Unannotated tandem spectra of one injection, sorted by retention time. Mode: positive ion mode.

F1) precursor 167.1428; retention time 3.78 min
m/z (Th):
167.1429 149.1323 125.0963 123.1168 121.1012 111.0806 109.1014 107.0858
relative abundance:
999 754 27 26 98 113 33 184

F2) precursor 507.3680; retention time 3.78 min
m/z (Th):
489.3553 471.3461 295.2263 277.2158 251.1250 161.1322 151.1116 149.1323 147.1167 139.1116 135.1167 133.1011 125.0961 121.1013 119.0855 109.1014 107.0857 105.0701
relative abundance:
286 290 373 999 325 322 372 280 501 494 277 295 376 398 306 289 356 310

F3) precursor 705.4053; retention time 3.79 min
m/z (Th):
515.2632 451.1956 433.1846 429.1749 411.1640 393.1530 389.1434 375.2114 375.1638 357.2010 357.1534 339.1431 293.0858 279.0701 275.0753 267.0702 261.1070 253.0546
relative abundance:
127 147 150 281 348 283 216 429 999 114 471 344 267 292 189 88 106 285

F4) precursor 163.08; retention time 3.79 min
m/z (Th):
139.9820 116.9662 105.0337
relative abundance:
706 106 999

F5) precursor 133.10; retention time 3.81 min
m/z (Th):
133.1011 131.0856 105.0701
relative abundance:
999 61 736

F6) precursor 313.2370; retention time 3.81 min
m/z (Th):
277.2156 249.2210 173.1170 161.1324 155.1064 151.1118 149.1321 147.1167 139.1115 137.0960 135.1166 133.1010 125.0962 123.0805 121.1012 119.0857 109.1014 107.0858
relative abundance:
862 263 268 265 357 297 353 347 494 379 462 364 533 289 528 316 999 522

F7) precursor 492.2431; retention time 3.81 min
m/z (Th):
295.1536 235.1325 193.1220 175.1116 157.1010 147.1166 147.0802 142.0776 133.1011 133.0650 131.0855 129.0698 121.0648 119.0855 117.0700 105.0701
relative abundance:
39 425 74 999 354 44 56 54 357 37 271 94 76 32 980 119

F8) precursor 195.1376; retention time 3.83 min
m/z (Th):
195.1376 177.1271 159.1166 151.1114 149.1322 135.1167 135.0802 133.1010 131.0854 121.1012 121.0648 119.0856 117.0700 111.0807 109.0651 107.0857 105.0702 105.0337
relative abundance:
981 461 642 176 762 943 115 999 350 358 132 93 329 111 87 607 216 235

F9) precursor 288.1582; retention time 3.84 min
m/z (Th):
288.1588 203.0699 175.0753 137.0596 112.0759
relative abundance:
404 999 31 156 40

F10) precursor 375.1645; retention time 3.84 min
m/z (Th):
357.2040 357.1547 339.1421 279.0695 275.0753 267.0707 253.0546 241.0542 235.0442 223.0442 205.1219 163.1118 149.0964 125.0961 121.1012 119.0857 116.9661 107.0855
relative abundance:
59 89 47 47 71 66 999 141 129 54 45 42 44 47 40 54 49 51

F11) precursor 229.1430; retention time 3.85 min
m/z (Th):
229.1428 173.1169 155.1063 155.0701 137.0960 119.0855 111.0806 109.1014
relative abundance:
311 232 159 53 58 82 38 999

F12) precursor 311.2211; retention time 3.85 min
m/z (Th):
293.2099 275.1999 257.1896 163.1115 151.1115 149.0959 147.1166 145.1009 139.1116 137.0959 133.1011 125.0961 123.0805 121.1012 119.0857 111.0805 109.1014 107.0857
relative abundance:
758 999 284 275 295 356 276 280 257 337 372 556 576 472 277 293 370 482

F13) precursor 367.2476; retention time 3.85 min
m/z (Th):
367.2455 349.1986 293.2104 275.1998 205.1219 177.1273 163.1114 159.1165 151.1115 149.0958 145.1009 137.0962 133.1010 125.0961 123.0799 121.1008 109.1014 107.0855
relative abundance:
233 314 336 999 210 295 361 235 384 216 202 252 331 320 209 207 293 332

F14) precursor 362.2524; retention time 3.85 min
m/z (Th):
309.2054 291.1945 273.1843 263.1994 193.1221 189.1121 183.1013 165.0906 163.1110 139.1118 137.0964 133.1009 125.0961 123.0805 121.1012 119.0856 109.1014 107.0857
relative abundance:
372 999 287 203 252 377 377 301 198 231 251 186 741 749 496 196 279 394

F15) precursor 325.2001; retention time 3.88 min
m/z (Th):
325.1978 307.1890 289.1790 271.1685 261.1844 193.1222 191.1063 179.1060 163.1111 151.0751 149.0957 137.0962 135.0801 125.0962 123.0806 109.1015 109.0650 107.0857
relative abundance:
443 621 999 361 344 321 363 274 342 428 315 311 345 407 527 342 258 392

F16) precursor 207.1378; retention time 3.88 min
m/z (Th):
207.1375 189.1271 179.0700 171.1165 164.0466 161.1322 149.0957 149.0231 147.1164 147.0440 137.0960 135.0803 123.0804 119.0855 119.0488 109.0649 107.0857 105.0700
relative abundance:
873 999 426 242 333 219 602 404 485 309 325 314 293 253 216 257 403 245

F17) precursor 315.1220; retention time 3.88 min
m/z (Th):
253.0854 209.0594 153.0696 149.0595 105.0335
relative abundance:
782 999 34 117 42

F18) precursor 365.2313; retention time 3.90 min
m/z (Th):
365.2307 273.1841 175.1114 161.0958 159.1164 157.1007 147.0802 145.1011 143.0853 135.0804 133.1011 131.0855 125.0961 119.0856 117.0699 109.1014 107.0857 105.0702
relative abundance:
800 999 218 304 236 218 524 483 306 315 254 454 366 517 235 230 300 282

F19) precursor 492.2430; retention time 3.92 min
m/z (Th):
295.1534 253.1423 235.1325 193.1219 175.1115 157.1009 147.1163 142.0777 135.0805 133.1011 132.0655 131.0854 129.0699 121.0647 119.0854 117.0700 105.0701
relative abundance:
80 41 999 147 942 216 45 41 44 323 31 231 42 49 44 190 106

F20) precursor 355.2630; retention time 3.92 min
m/z (Th):
355.2640 245.1536 235.1324 213.1634 199.1479 193.1219 175.1114 163.0750 159.1164 157.1007 147.1163 145.1010 133.1010 131.0854 121.1012 119.0855 107.0858 105.0702
relative abundance:
999 145 133 194 111 113 275 102 151 108 148 130 280 166 104 137 170 165

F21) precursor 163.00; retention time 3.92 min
m/z (Th):
139.9819 116.9662 105.0337
relative abundance:
999 216 531

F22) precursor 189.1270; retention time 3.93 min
m/z (Th):
189.1271 171.1164 165.9815 161.1321 161.0958 147.1168 147.0802 145.1010 137.9869 133.1011 133.0647 131.0852 129.0697 125.0962 121.0648 107.0856 107.0493 105.0702
relative abundance:
999 18 33 13 10 14 168 12 12 9 129 9 8 43 62 11 126 8

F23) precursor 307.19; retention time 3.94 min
m/z (Th):
307.1880 289.1790 271.1690 261.1837 193.1221 191.1065 163.1113 163.0753 161.0957 149.0963 149.0594 135.0803 133.1012 123.0804 121.0649 119.0854 107.0858 105.0699
relative abundance:
999 501 136 151 336 146 125 114 125 159 164 134 115 118 174 117 121 137

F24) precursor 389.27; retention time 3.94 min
m/z (Th):
371.2573 353.2467 335.2362 317.2259 307.2414 297.1843 271.1686 253.1581 245.1532 243.1375 235.1480 227.1428 225.1635 211.1478 209.1323 199.1478 189.1121 125.0961
relative abundance:
313 999 932 370 163 102 168 193 243 146 185 176 114 111 129 104 129 107

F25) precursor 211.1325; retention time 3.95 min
m/z (Th):
211.1324 193.1221 175.1475 175.1115 157.1010 149.0959 149.0596 147.1166 133.1011 131.0855 129.0698 121.1012 119.0856 111.0806 111.0442 107.0857 105.0701 105.0338
relative abundance:
534 999 182 452 491 201 268 371 350 247 204 152 340 193 266 168 293 151

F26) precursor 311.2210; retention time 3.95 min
m/z (Th):
293.2104 275.2000 223.1321 195.1377 177.1273 163.1115 159.1165 155.1063 151.1115 149.0961 139.1116 137.0959 133.1010 125.0961 121.1013 119.0855 109.1013 107.0857
relative abundance:
999 407 146 181 187 319 123 197 339 158 373 137 197 346 147 161 337 234

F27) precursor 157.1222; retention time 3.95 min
m/z (Th):
157.1221 139.1116 129.0701 121.1012 111.1170 111.0807 101.0600
relative abundance:
641 999 46 562 144 34 59

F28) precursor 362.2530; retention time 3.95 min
m/z (Th):
309.2052 291.1950 283.1895 213.1116 209.1169 193.1219 189.1120 179.0701 163.1118 155.1064 149.0596 139.1116 137.0961 133.1009 125.0960 121.1011 109.1014 107.0858
relative abundance:
239 999 278 400 440 417 385 337 274 336 285 316 230 237 914 283 261 339

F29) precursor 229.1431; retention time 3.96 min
m/z (Th):
229.1425 211.1325 193.1221 175.1115 173.1170 157.1010 155.1064 155.0702 149.0959 147.1165 137.0960 133.1012 131.0855 119.0856 111.0806 109.1014 107.0860 105.0700
relative abundance:
358 393 588 172 221 99 136 101 53 100 74 63 55 151 128 999 45 55

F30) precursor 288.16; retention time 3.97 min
m/z (Th):
288.1588 203.0700 175.0749 152.1069 137.0596 112.0759
relative abundance:
304 999 35 31 158 45

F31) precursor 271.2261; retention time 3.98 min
m/z (Th):
235.2053 217.1947 175.1482 165.1271 161.1323 153.1272 151.1117 147.1166 137.1325 137.0960 135.1167 133.1011 123.1170 121.1012 119.0855 111.1170 109.1014 107.0857
relative abundance:
423 999 231 250 437 202 246 544 195 199 469 571 275 392 387 519 507 300

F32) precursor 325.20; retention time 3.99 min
m/z (Th):
325.1982 307.1889 289.1791 271.1689 261.1842 193.1221 191.1065 163.0750 161.0963 153.0906 149.0959 137.0960 135.0803 125.0962 123.0806 119.0856 109.1015 107.0858
relative abundance:
540 471 999 321 409 456 297 365 287 298 274 319 265 396 350 270 320 339

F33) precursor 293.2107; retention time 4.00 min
m/z (Th):
293.2104 275.1997 223.1326 177.1274 165.1270 163.1114 159.1167 151.1115 149.0958 145.1011 137.0961 133.1011 123.0805 121.1012 119.0855 109.1014 107.0857 105.0701
relative abundance:
999 224 148 114 106 193 72 602 111 90 73 93 66 65 95 85 113 72

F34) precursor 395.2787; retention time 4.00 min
m/z (Th):
221.1530 209.1534 207.1377 193.1581 189.1269 173.1325 165.1271 155.1064 151.1117 149.0959 147.1165 133.1011 127.1117 125.0961 123.0805 121.1012 109.1014 107.0857
relative abundance:
342 325 242 304 438 275 459 539 265 287 277 312 673 999 285 240 365 362

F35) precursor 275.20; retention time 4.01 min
m/z (Th):
275.1998 257.1896 239.1794 177.1272 173.1318 161.1320 159.1167 149.0961 147.1166 145.1009 133.1012 131.0855 121.1011 119.0856 117.0704 109.1012 107.0857 105.0701
relative abundance:
999 183 75 88 71 71 150 60 300 168 265 113 68 196 67 60 89 174

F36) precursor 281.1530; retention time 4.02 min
m/z (Th):
281.1515 263.1420 239.1062 225.0907 213.0906 211.0750 199.0752 197.0593 187.1115 171.1164 147.0802 145.0646 133.0647 131.0854 123.0441 121.0649 117.0700 107.0494
relative abundance:
439 65 197 308 233 999 183 136 178 78 239 80 710 68 215 61 257 616

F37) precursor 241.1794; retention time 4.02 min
m/z (Th):
223.1690 194.9433 181.1585 149.0961 143.1065 125.0961 121.1013 107.0857 105.0700
relative abundance:
48 43 42 35 207 999 95 715 30

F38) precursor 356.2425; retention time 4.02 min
m/z (Th):
356.2424 338.2318 328.2476 320.2213 310.2372 302.2106 292.2270 184.1329 166.1222 163.0755 154.1222 109.1014
relative abundance:
999 756 796 175 118 74 62 85 30 52 36 36

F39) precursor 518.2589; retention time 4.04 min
m/z (Th):
261.1484 219.1379 201.1271 183.1167 168.0934 159.1167 157.1011 155.0853 147.0804 143.0854 141.0697 135.0804 131.0855 129.0699 121.0647 119.0857 117.0700 105.0702
relative abundance:
140 111 999 420 78 302 176 165 152 861 78 69 240 121 141 107 877 92

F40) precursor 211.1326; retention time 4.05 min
m/z (Th):
211.1323 193.1220 175.1114 165.1271 157.1011 149.0960 149.0596 147.1166 133.1012 131.0854 129.0699 121.1013 119.0856 111.0807 107.0857 107.0494 105.0701 105.0338
relative abundance:
441 999 563 127 510 169 346 373 299 303 180 163 416 248 138 117 323 203

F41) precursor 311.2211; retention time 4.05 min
m/z (Th):
293.2104 275.2000 195.1377 177.1271 163.1115 161.0957 159.1167 155.1064 151.1115 149.0959 139.1115 137.0959 133.1011 125.0960 121.1011 119.0855 109.1013 107.0857
relative abundance:
999 478 134 275 225 178 155 313 472 134 621 217 190 247 144 200 449 181

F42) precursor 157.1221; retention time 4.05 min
m/z (Th):
157.1221 139.1116 121.1012 115.1118 111.1168 101.0599
relative abundance:
921 999 471 36 91 79

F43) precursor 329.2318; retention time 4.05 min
m/z (Th):
293.2105 275.2000 211.1326 195.1380 193.1218 189.1119 173.1174 163.1114 157.1221 155.1064 151.1115 139.1115 125.0961 123.0805 121.1012 119.0857 109.1013 107.0858
relative abundance:
999 393 280 183 278 165 242 202 513 329 307 730 432 150 287 183 495 182

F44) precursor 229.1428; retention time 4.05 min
m/z (Th):
229.1411 211.1325 193.1221 175.1115 173.1182 165.1273 157.1011 155.1062 149.0961 147.1166 133.1011 131.0854 121.1011 119.0854 111.0806 109.1014 107.0858 105.0701
relative abundance:
154 691 999 299 59 51 191 51 77 182 105 109 81 146 160 363 65 107

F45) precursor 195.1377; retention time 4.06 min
m/z (Th):
195.1375 177.1636 177.1272 177.0909 159.1166 151.1116 149.1322 149.0960 135.1166 135.0803 133.1010 131.0855 121.1012 121.0648 117.0699 111.0806 107.0857 105.0702
relative abundance:
999 251 506 125 668 125 710 138 898 238 755 404 355 167 310 164 694 189

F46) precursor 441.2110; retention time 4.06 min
m/z (Th):
201.1272 183.1164 159.1166 157.1009 155.0856 147.0804 143.0853 141.0697 131.0854 129.0698 128.0620 123.0803 121.0649 119.0856 117.0699 109.0650 107.0859 105.0700
relative abundance:
341 241 339 181 196 170 999 90 285 169 92 82 179 91 417 110 101 117

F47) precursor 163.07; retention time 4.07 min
m/z (Th):
139.9819 116.9662 105.0337
relative abundance:
999 206 636

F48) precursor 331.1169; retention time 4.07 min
m/z (Th):
165.0544 149.0595 121.0284 105.0337
relative abundance:
999 702 402 111

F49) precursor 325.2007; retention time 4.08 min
m/z (Th):
325.1986 307.1901 289.1789 271.1682 261.1846 243.1740 209.1166 191.1063 179.1060 163.1113 149.0957 137.0959 133.1011 125.0961 123.0804 119.0857 109.1015 107.0857
relative abundance:
683 642 999 373 690 321 316 379 349 359 347 355 296 343 408 294 363 340

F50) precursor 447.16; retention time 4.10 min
m/z (Th):
193.0855 149.0596 149.0232 105.0337
relative abundance:
68 999 338 150

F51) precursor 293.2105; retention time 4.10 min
m/z (Th):
293.2103 275.2001 257.1893 223.1326 177.1272 163.1116 159.1166 151.1116 149.0960 147.1168 145.1011 133.1011 125.0961 121.1012 119.0856 109.1014 107.0858 105.0701
relative abundance:
549 999 127 114 156 180 130 463 300 203 105 199 101 105 139 118 170 113

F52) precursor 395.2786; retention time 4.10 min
m/z (Th):
359.2587 221.1529 209.1532 207.1377 193.1587 191.1427 189.1273 173.1324 165.1274 155.1065 151.1116 149.0961 133.1011 127.1118 125.0961 123.0806 109.1013 107.0858
relative abundance:
185 216 306 167 197 257 300 175 295 370 165 202 199 509 999 182 164 281

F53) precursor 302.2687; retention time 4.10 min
m/z (Th):
266.2473 264.2318 248.2371 246.2211 236.2369 125.0963 121.1014 112.0759 109.1013
relative abundance:
999 175 79 78 233 34 32 35 62

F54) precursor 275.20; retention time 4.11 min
m/z (Th):
275.2000 257.1893 239.1800 229.1943 179.1064 177.1272 161.0959 159.1167 149.0960 147.1166 145.1008 133.1010 131.0854 121.1011 119.0856 109.1013 107.0857 105.0702
relative abundance:
999 140 58 59 300 70 76 102 83 238 98 204 75 60 139 62 63 150

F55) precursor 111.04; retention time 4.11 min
m/z (Th):
111.0806 111.0442
relative abundance:
999 464

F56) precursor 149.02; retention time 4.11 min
m/z (Th):
149.0233 121.0285 105.0337
relative abundance:
293 50 999

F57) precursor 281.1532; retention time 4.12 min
m/z (Th):
281.1521 258.0779 239.1066 225.0908 213.0908 211.0751 199.0750 197.0593 187.1113 163.0753 147.0804 145.0647 133.0648 131.0854 123.0441 121.0649 117.0700 107.0494
relative abundance:
415 112 170 350 243 999 201 94 231 77 321 80 903 88 166 99 284 727

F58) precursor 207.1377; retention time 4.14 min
m/z (Th):
207.1375 189.1271 179.0702 171.1165 161.1323 161.0958 151.0758 149.0963 147.1166 147.0442 145.1009 137.0598 133.1012 129.0701 123.0804 119.0855 107.0857 105.0702
relative abundance:
675 373 171 488 203 156 114 172 999 147 168 111 160 153 143 240 230 320

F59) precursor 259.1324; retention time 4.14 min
m/z (Th):
223.1115 213.1272 205.1008 195.1165 185.1323 180.0932 169.1013 167.0853 157.0648 153.0693 149.0598 145.0646 143.0853 141.0699 131.0856 129.0699 117.0699 109.0651
relative abundance:
147 333 168 999 177 75 93 257 261 85 89 375 165 88 72 257 137 67

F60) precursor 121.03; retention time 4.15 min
m/z (Th):
121.0285 115.9701 111.0443 105.0702 103.0546
relative abundance:
999 11 187 22 6

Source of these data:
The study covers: Homo sapiens, Felis catus
Acquired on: qExactive
Extract: 70% methanol swab extract
Method: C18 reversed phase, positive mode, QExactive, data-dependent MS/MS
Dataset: Fermentation Festival Samples GNPS
MassIVE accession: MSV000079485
